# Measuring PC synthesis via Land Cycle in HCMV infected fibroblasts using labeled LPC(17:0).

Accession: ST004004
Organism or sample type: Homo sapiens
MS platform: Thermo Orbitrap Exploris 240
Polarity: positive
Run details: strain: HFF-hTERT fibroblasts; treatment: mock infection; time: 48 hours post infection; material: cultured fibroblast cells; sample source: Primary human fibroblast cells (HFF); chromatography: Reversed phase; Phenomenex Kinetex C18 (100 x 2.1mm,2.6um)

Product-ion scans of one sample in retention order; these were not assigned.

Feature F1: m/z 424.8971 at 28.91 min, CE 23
strong (>30%): 65.0556 93.0797 93.0897 108.1376 115.0216 202.1533 207.8762 315.8998

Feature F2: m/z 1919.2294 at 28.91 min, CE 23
strong (>30%): 320.1251 732.7559 842.9454

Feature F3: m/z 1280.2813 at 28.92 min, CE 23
strong (>30%): 150.9789 226.2057 243.9100 301.8112 452.9167 714.2076 1107.7699

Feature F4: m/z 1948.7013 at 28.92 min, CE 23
strong (>30%): 152.1735 202.0888 216.9987 233.0699 281.0742 427.6751 452.2112 715.7404 1585.2594 1634.5635

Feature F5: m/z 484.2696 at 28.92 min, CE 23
strong (>30%): 67.0784 99.9018 187.0827 198.0930 484.2758

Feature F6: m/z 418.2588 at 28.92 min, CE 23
strong (>30%): 112.0615 142.1890 164.7995 243.9652 350.8908

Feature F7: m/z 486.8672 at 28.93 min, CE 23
strong (>30%): 147.9745 214.1115 330.3138 349.3159 472.7405

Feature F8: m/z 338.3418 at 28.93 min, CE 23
strong (>30%): 338.3414
medium (5-30%): 57.6390 109.7324 165.1507 195.5415

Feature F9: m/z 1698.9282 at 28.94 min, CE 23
strong (>30%): 228.9402 245.6359 269.4318 356.8825 455.2231 698.9341 1117.2212 1149.6705 1166.7699 1675.3979

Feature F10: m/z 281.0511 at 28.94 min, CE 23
strong (>30%): 60.0746 91.0836 168.0210 281.0497

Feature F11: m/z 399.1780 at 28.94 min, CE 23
strong (>30%): 399.1778
weak (<5%): 67.0233 70.2758 73.4425 74.5355 86.4909 138.6563 140.2005 220.6900 382.8541

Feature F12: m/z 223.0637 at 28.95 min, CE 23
strong (>30%): 223.0636
medium (5-30%): 51.0620 63.9576

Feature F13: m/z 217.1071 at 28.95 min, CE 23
strong (>30%): 155.0704 217.1063
medium (5-30%): 59.0794 75.0295 75.9735 126.8672 193.8278 213.7634

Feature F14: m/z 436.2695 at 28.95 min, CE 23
strong (>30%): 64.0466 69.9873 131.9927 138.0286 251.1068 356.0323 432.2321

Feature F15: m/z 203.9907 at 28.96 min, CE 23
strong (>30%): 203.9906
medium (5-30%): 47.9223 54.9032 119.1524 175.9952 202.0657

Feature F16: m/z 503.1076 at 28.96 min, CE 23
strong (>30%): 86.9332 149.0446 299.0612 415.0377 503.1060
medium (5-30%): 73.0714 192.1057 246.7749 281.0518 359.0331

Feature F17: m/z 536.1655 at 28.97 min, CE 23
strong (>30%): 281.0521 299.0618 415.0346
medium (5-30%): 75.0248 127.9492 239.0951 260.8981 380.0666 503.1088 520.9160

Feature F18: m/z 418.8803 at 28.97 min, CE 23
strong (>30%): 52.0092 78.0564 113.9282 174.0610 186.0044 282.9053 338.1714

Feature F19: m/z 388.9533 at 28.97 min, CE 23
strong (>30%): 78.9434 146.8749 284.3562 358.2523

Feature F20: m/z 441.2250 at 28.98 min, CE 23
strong (>30%): 441.2249
weak (<5%): 52.0301 164.1974 233.0506 391.8366

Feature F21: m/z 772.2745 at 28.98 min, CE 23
strong (>30%): 80.9482 123.1088 133.0616 369.1222 410.1690 563.8300

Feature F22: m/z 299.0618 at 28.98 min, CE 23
strong (>30%): 72.9612 180.0856 194.0749 299.0629

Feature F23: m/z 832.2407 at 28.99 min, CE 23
strong (>30%): 299.0626 355.0699
medium (5-30%): 107.9668 239.0945 281.0521 295.1035 359.0292 415.0372 429.0893 699.0149

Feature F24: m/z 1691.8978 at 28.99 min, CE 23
strong (>30%): 157.3198 198.6094 202.0887 237.9730 339.4602 482.5365 889.6707 1170.0712

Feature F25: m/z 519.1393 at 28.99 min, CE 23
strong (>30%): 103.9382 104.8991 248.9554 299.0618 300.3586 371.1783 415.0378 419.4795 440.3601 449.2997

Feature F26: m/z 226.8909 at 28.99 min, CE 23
strong (>30%): 55.0048 64.0095 68.0947 90.9766 94.8813 135.1374 145.8903 223.1147 224.1406 226.8903

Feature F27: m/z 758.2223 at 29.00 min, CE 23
strong (>30%): 281.0509 299.0619 355.0701 359.0284 415.0370 429.0884 503.1081
medium (5-30%): 167.0560 221.0849 239.0947

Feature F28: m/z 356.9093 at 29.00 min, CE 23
strong (>30%): 65.0152 67.0578 73.0467 90.9717 236.1003

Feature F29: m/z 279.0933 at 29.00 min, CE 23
strong (>30%): 279.0939
medium (5-30%): 58.6202 61.7548 65.9207 71.3232 78.2435 103.2253 121.6055 150.2946 177.3660

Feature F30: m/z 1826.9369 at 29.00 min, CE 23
strong (>30%): 488.2102 561.3561

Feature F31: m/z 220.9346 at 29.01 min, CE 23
strong (>30%): 88.9780 90.9766
medium (5-30%): 83.4696 103.8258 109.7842

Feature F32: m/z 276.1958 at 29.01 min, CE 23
strong (>30%): 50.0281 64.3136 87.3934 132.5224 276.1957

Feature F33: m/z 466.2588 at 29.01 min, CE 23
strong (>30%): 62.9395 241.2446 297.0675 372.7834 398.1470

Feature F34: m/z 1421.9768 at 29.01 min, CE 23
strong (>30%): 1421.9734
medium (5-30%): 183.4085 187.3974 402.6150 824.6693

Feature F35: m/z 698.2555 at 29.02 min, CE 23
strong (>30%): 184.0247 225.0424 239.0941 295.1034 299.0612 369.1220 407.7968
medium (5-30%): 107.9666 108.8474 115.9845

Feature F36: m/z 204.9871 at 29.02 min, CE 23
strong (>30%): 204.9869
medium (5-30%): 50.9068 88.9781 91.0892

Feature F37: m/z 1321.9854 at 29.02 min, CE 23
strong (>30%): 202.0888 1321.9850
medium (5-30%): 160.4081 485.8400

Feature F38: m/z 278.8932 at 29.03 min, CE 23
strong (>30%): 52.4342 59.3047 62.4042 75.3847 88.7135 92.6045 97.3371 101.7654 123.4031 125.9348

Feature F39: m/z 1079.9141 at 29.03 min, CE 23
strong (>30%): 123.8653 413.4117 417.9720 816.3324

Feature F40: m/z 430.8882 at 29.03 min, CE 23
strong (>30%): 57.9811 144.8253 360.0316 361.0267 420.0788
medium (5-30%): 55.0039 161.8831

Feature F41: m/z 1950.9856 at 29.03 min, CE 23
strong (>30%): 153.4963 207.7038 249.5137 261.6454 320.7903 372.8322 419.8912 534.5033 921.9725 978.3290

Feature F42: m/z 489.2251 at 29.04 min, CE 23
strong (>30%): 489.2253
medium (5-30%): 52.9798 66.0804 207.2092 239.0593

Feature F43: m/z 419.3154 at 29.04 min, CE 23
strong (>30%): 68.0462 69.0245 80.8852 115.9184 212.8913 226.1561 302.8025 368.3888

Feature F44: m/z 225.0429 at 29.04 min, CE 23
strong (>30%): 202.0656 225.0428
medium (5-30%): 161.0381 168.0156

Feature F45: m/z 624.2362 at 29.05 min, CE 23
strong (>30%): 120.0662 133.9674 139.1487 214.1248 245.0102 295.1036 364.7044 369.1211 481.9137 562.1528

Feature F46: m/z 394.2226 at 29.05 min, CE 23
strong (>30%): 88.9782 117.8828 181.9350 200.1472 222.2825 315.0565 327.9808 381.9748

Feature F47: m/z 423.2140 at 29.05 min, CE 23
strong (>30%): 423.2133
medium (5-30%): 53.3474 79.1726 86.4534 103.4235 109.5566 110.1725 179.0369 339.2977

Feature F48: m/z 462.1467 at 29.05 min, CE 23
strong (>30%): 66.0262 88.0964 138.9957 223.0004 234.1089

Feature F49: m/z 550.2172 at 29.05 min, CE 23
strong (>30%): 80.2077 84.1510 94.3735 100.4495 102.2962 225.9547 288.9065 339.6258 465.0281

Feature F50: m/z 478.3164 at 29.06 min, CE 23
strong (>30%): 56.3801 63.9420 70.7533 117.7986 214.8519 236.3205 349.9967

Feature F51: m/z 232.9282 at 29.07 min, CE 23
strong (>30%): 53.0737 55.0198 75.0115 78.9812 86.9432 88.9782 150.8077 159.0201

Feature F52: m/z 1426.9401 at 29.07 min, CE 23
strong (>30%): 147.8241 152.0229 223.2152 263.3323 289.0712 363.8957 392.2850 426.7661 670.8309 731.3607

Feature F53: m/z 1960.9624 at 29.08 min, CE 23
strong (>30%): 205.0712 266.3500 334.3839 610.1246 909.1461 1153.8032 1559.9226

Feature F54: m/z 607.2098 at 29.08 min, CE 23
strong (>30%): 118.9926 170.0033 228.0263 293.0491 297.7570 332.0833 348.7011 369.3613 464.1784

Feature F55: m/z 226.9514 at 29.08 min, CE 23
strong (>30%): 65.2147 68.3286 69.5082 71.3327 82.1717 84.0436 88.8301 110.8974 117.5729 216.5469

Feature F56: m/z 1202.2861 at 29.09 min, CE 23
strong (>30%): 158.1406 192.0540 210.1372 324.2601 417.2481 493.1098 580.0012

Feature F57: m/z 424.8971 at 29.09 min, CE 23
strong (>30%): 66.0204 79.9564 125.0370 164.9960 233.2453 266.9032 359.2259

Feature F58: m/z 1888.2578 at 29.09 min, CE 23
strong (>30%): 169.8780 258.7213 324.8809 509.4939 534.4088 907.1951 960.0181 1172.8357 1212.0098 1762.6119

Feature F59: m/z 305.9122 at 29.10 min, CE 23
strong (>30%): 56.0666 111.0362 154.0762 279.7357

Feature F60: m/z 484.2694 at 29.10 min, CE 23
strong (>30%): 58.7079 106.8136 107.2329 111.5361 115.8160 135.8275 377.0066 391.0752

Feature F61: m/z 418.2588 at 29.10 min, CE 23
strong (>30%): 69.7367 78.2807 189.2282 259.3326 273.3474 334.3460

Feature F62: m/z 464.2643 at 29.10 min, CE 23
strong (>30%): 74.0589 107.0133 226.1524 252.8499 396.9495 435.3144 461.7203

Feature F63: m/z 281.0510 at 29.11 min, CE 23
strong (>30%): 76.8914 91.3021 101.6534 178.9348 281.0516

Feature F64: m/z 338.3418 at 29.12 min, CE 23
strong (>30%): 338.3416
medium (5-30%): 61.9085 91.1219 234.1522 289.9255 319.9160

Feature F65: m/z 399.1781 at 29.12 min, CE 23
strong (>30%): 399.1777
weak (<5%): 53.0179 98.0705 215.1468

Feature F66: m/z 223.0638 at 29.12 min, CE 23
strong (>30%): 223.0636
medium (5-30%): 183.0016

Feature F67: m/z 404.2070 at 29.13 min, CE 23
strong (>30%): 50.4748 61.6421 74.1652 77.4157 95.9195 131.6375 175.0241 204.3271 210.7231 305.2246

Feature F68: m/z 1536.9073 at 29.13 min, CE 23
strong (>30%): 150.6036 169.8908 188.3615 240.1384 251.5365 358.1574 577.2415 607.3018 973.6315 1068.9420

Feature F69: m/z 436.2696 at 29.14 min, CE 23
strong (>30%): 88.9781 150.1089 176.1621 274.7488 340.8898 395.7121 399.2280 400.3203

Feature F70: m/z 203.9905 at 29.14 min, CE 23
strong (>30%): 203.9908
medium (5-30%): 54.9577 88.9784

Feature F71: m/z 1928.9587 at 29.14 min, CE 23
strong (>30%): 164.1578 249.9686 258.8929 309.6578 571.7303 694.7880 959.8659 1430.0697

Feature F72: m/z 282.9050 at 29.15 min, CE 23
strong (>30%): 51.9146 57.0239 132.0020

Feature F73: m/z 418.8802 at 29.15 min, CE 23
strong (>30%): 61.1265 73.2636 77.6890 83.7087 116.2985 124.8970 142.4912 146.7263 188.5511 193.5045

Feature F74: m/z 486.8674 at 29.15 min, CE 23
strong (>30%): 59.9355 174.1766 233.2686 234.2124 313.1111 347.3726 350.8933 461.1479 475.3115

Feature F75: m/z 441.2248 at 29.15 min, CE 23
strong (>30%): 441.2243
weak (<5%): 64.9867 109.8892 120.0743 192.9897

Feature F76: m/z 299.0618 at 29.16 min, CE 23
strong (>30%): 81.9730 141.0383 299.0617

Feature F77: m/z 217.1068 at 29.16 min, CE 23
strong (>30%): 155.0704 202.0657 217.1066
medium (5-30%): 90.0296 125.0565 143.0130

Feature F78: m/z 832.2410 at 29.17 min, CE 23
strong (>30%): 299.0615 355.0699
medium (5-30%): 107.9671 185.0841 239.0951 281.0514 341.0184 359.0312 415.0338 429.0909

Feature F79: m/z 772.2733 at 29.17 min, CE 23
strong (>30%): 82.9452 107.9666 113.9619 221.0844 278.0727 369.1219 389.3364 399.4848 525.3732 637.8816

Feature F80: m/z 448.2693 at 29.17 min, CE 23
strong (>30%): 96.0942 113.6938 123.3378 217.9501 348.5321 409.0654

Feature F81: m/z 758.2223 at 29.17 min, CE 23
strong (>30%): 281.0509 299.0616 355.0701 359.0279 415.0367 429.0883 503.1070
medium (5-30%): 149.0451 221.0842 239.0945

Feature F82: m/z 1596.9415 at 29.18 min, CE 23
strong (>30%): 203.0849
medium (5-30%): 178.6402 258.4918 351.0341 357.7980 405.9431 445.7328

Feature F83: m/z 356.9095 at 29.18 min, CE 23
strong (>30%): 66.0865 116.1383 128.9816 228.9327 233.7993 249.2154 294.7967

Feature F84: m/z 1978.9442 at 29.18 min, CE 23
strong (>30%): 257.3670 356.9041 399.9527 431.1798 523.2896 843.4119 1013.5340 1448.9479

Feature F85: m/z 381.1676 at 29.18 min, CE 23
strong (>30%): 381.1673
medium (5-30%): 71.0108 122.1540 124.1155 280.2866

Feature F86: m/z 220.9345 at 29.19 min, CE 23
strong (>30%): 90.9766
medium (5-30%): 88.9783 201.8795

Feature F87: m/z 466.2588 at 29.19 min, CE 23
strong (>30%): 203.0855
medium (5-30%): 74.9525 85.9190 94.1262 100.1372 293.7203 317.2545

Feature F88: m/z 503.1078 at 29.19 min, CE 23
strong (>30%): 167.0556 299.0617 415.0366
medium (5-30%): 230.8320 281.0493 354.4394 425.1360

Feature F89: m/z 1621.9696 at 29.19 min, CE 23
strong (>30%): 1621.9695
medium (5-30%): 216.7840 260.8733 355.0908 975.3253 1069.8076 1187.3264

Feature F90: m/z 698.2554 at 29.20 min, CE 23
strong (>30%): 80.9478 221.0849 239.0947 249.1560 274.8185 295.1036 369.1225 381.8570 408.2664 584.8716

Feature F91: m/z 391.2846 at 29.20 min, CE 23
strong (>30%): 66.0919 68.0033 78.9202 150.9480 216.1415 246.8398 301.0268 317.8714 384.6647

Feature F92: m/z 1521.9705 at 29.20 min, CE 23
strong (>30%): 1521.9626
medium (5-30%): 212.6452 382.6545 411.0340 438.5356 733.4507

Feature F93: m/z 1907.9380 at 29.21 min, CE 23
strong (>30%): 179.4677 234.9223 240.8030 332.1167 368.3148 608.2986 753.0044 830.3626 1258.9631 1426.3472

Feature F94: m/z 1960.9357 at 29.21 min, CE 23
strong (>30%): 152.7377 353.8082 361.4716 368.8793 614.9501 769.1362 1026.5748 1129.4303

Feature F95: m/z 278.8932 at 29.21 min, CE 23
strong (>30%): 56.0393 102.0005 253.9293

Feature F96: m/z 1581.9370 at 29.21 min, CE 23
strong (>30%): 156.5387 194.0388 293.5895 310.2288 444.2368 624.0742 705.4509 1158.9586 1209.2222 1256.6763

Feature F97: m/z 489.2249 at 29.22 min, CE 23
strong (>30%): 489.2261
medium (5-30%): 55.9496 57.9470 83.0512 86.0994 228.8190 279.1961 284.2892 333.7981

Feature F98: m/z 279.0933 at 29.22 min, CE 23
strong (>30%): 279.0938
medium (5-30%): 80.9480 99.0766 149.0240 212.8355

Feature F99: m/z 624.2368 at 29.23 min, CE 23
strong (>30%): 196.9016 201.8929 338.3063 345.3071 407.9258 422.1288 455.5078 474.7594 577.9587

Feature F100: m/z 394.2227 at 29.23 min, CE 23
strong (>30%): 137.0908 171.8376 330.6925 344.8885

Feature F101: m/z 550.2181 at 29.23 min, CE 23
strong (>30%): 64.0681 144.9184 500.3972 528.7214

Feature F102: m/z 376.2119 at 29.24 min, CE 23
strong (>30%): 51.9355 70.9188 138.9158 158.0812 168.0186 189.1450 222.1548 242.9331 269.8250

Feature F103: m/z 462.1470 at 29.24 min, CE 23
strong (>30%): 57.0036 70.0290 109.1133 150.0147 154.8871 374.1501

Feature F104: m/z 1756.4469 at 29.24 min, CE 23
strong (>30%): 189.6753 209.7343 218.2552 346.4432 756.6902 1215.0914

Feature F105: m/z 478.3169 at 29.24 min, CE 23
strong (>30%): 59.1720 60.2164 72.3914 75.6846 75.6875 101.2515 133.8722 161.2978 229.4339 373.5963

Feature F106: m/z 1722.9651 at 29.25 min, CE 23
strong (>30%): 240.4317 243.8929 261.9088 362.5637 432.9498 548.4734 677.5450 730.9976 1276.8059

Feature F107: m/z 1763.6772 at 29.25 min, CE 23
strong (>30%): 189.3667 189.9925 283.8240 355.7599 514.8526 576.1930 995.0760 1165.5505 1323.2405

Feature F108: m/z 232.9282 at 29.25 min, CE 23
strong (>30%): 90.9888 181.0307 192.0736 210.7562 232.9285

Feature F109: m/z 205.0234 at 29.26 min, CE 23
strong (>30%): 205.0229
medium (5-30%): 88.9782 91.9393 116.9381

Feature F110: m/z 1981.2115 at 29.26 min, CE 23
strong (>30%): 179.4343 238.1733 262.5414 445.2958 539.1067 744.8491 874.6661 888.2565 1438.3704 1558.5402

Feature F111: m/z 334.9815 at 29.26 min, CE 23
strong (>30%): 70.1782 205.0235 216.3385
medium (5-30%): 51.0879 65.8080

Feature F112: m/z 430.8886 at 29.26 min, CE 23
strong (>30%): 65.0223 92.9613 107.9841 223.0827 294.0623 331.1531 351.3026 361.0265 380.9526

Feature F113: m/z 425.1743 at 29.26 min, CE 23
strong (>30%): 75.0533 101.0635 189.8667 215.9036 251.0730 330.1490 334.1811 339.7572 401.3915 425.1756

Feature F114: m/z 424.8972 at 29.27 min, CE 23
strong (>30%): 361.9840 384.4484

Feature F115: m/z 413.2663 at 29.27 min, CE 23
strong (>30%): 413.2674
medium (5-30%): 70.0430 105.9640 263.9719

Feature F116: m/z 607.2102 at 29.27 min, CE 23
strong (>30%): 184.2030 222.1020 333.4028 340.3143 488.9100 497.3630

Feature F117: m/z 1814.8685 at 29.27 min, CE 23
strong (>30%): 204.5743 1242.0283 1518.8708

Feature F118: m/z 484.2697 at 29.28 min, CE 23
strong (>30%): 156.9938 162.9503 175.9533 216.2522 342.6697 484.2753
